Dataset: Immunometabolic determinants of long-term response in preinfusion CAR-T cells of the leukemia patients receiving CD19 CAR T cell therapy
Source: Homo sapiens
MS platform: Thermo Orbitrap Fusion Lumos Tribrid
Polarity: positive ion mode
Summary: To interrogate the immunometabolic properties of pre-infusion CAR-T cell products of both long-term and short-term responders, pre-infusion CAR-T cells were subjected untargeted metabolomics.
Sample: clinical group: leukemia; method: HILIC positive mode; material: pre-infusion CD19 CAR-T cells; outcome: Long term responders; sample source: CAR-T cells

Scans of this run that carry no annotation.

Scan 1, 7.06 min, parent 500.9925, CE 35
>50%: 268.9991,104.9925,186.9959
10-50%: 254.9833,172.9800
<10%: 90.9767

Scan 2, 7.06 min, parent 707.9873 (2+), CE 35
>50%: 268.9992,186.9958
10-50%: 840.9501,922.9527,448.9442,594.9402,266.9268,676.9433,530.9477,758.9467,366.9406,244.9447,1004.9556,284.9374,326.9482,512.9371,433.0060,348.9301,430.9333,408.9519
<10%: 490.9561,923.9552

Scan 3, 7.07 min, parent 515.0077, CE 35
>50%: 268.9990,104.9924,186.9958
<10%: 351.0020,433.0054

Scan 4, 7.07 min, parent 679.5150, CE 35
>50%: 268.9991,186.9958,433.0055,104.9924
10-50%: 351.0022,515.0086
<10%: 270.0024,434.0089

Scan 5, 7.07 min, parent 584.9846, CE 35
>50%: 104.9923,186.9958,268.9992,244.9447
10-50%: 162.9412,326.9482,266.9266,408.9518,490.9559,284.9373,448.9443,202.9340,572.9580,175.0345,366.9409
<10%: 348.9304,530.9473,512.9382,433.0064,430.9326,245.9459,270.0022

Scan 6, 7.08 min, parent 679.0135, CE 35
>50%: 268.9992,186.9959,104.9925,433.0059
10-50%: 351.0025,515.0089

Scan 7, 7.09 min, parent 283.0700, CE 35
>50%: 283.0704
<10%: 118.9716,104.9922,152.9594,119.0080,239.0440,140.9594,265.0195,206.8349,233.1719,128.9626,213.0128,178.2108,81.9904,118.8344,66.9495

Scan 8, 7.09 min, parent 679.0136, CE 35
>50%: 268.9991,186.9958,104.9924,270.0024,434.0089
10-50%: 433.0056,187.9992,516.0120,351.0023
<10%: 352.0056,105.9957,515.0087

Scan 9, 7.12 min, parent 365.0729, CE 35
>50%: 283.0704

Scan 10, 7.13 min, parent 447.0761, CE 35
>50%: 283.0704

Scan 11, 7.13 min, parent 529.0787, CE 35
>50%: 283.0705
10-50%: 365.0737
<10%: 447.0769

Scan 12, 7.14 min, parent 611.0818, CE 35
>50%: 283.0704
10-50%: 447.0768
<10%: 365.0736
